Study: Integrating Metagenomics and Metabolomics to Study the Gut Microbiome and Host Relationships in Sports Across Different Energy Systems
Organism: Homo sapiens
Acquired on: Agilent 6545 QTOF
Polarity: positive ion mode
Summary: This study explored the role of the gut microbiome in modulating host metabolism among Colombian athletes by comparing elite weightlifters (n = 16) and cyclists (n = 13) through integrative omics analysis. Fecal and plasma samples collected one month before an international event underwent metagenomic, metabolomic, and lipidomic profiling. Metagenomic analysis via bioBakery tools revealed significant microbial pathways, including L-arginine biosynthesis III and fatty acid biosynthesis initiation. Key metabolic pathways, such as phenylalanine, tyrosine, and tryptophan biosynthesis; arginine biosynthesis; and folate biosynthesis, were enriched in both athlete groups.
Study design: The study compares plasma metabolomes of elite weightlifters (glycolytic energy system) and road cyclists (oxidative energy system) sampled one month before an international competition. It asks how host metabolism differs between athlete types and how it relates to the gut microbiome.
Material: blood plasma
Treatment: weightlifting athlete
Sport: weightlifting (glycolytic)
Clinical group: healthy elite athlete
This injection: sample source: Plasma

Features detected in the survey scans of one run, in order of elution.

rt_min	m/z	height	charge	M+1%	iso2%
8.70	1073.674	3.7e3	-	-	-
8.70	1088.930	2.7e3	2	79	-
8.70	1086.883	2.4e3	-	-	-
8.70	971.711	2.1e3	-	-	-
8.70	966.104	1.7e3	-	-	-
8.70	1089.689	1.6e3	-	-	-
8.70	984.011	1.6e3	-	-	-
8.70	538.351	1.5e3	-	-	-
8.70	954.153	1.3e3	-	-	-
8.70	1089.124	1.3e3	-	-	-
8.70	982.051	1.2e3	3	277	-
8.70	1088.431	1.2e3	-	-	-
8.72	1086.486	6.0e3	-	-	-
8.72	81.938	4.4e3	-	-	-
8.72	355.264	3.9e3	-	-	-
8.72	1073.297	3.1e3	2	94	-
8.72	373.274	2.7e3	-	-	-
8.72	1050.286	2.4e3	-	-	-
8.72	984.130	1.6e3	-	-	-
8.72	1088.810	1.4e3	-	-	-
8.72	1074.047	1.3e3	-	-	-
8.72	1073.047	1.1e3	-	-	-
8.73	1073.425	4.3e3	-	-	-
8.73	1086.748	2.8e3	-	-	-
8.73	1073.925	2.7e3	-	-	-
8.73	1089.445	1.5e3	-	-	-
8.73	1050.409	1.4e3	-	-	-
8.73	994.176	1.4e3	-	-	-
8.73	431.239	1.2e3	-	-	-
8.75	244.264	1.8e3	-	-	-
8.75	968.395	1.2e3	-	-	-
8.77	1073.176	1.6e3	1	84	-
8.77	971.591	1.5e3	-	-	-
8.77	1094.557	1.3e3	-	-	-
8.78	966.946	3.5e3	-	-	-
8.78	386.292	2.3e3	-	-	-
8.78	1094.178	1.7e3	-	-	-
8.78	994.287	1.2e3	-	-	-
8.80	966.389	4.1e3	3	133	-
8.80	1087.865	2.1e3	-	-	-
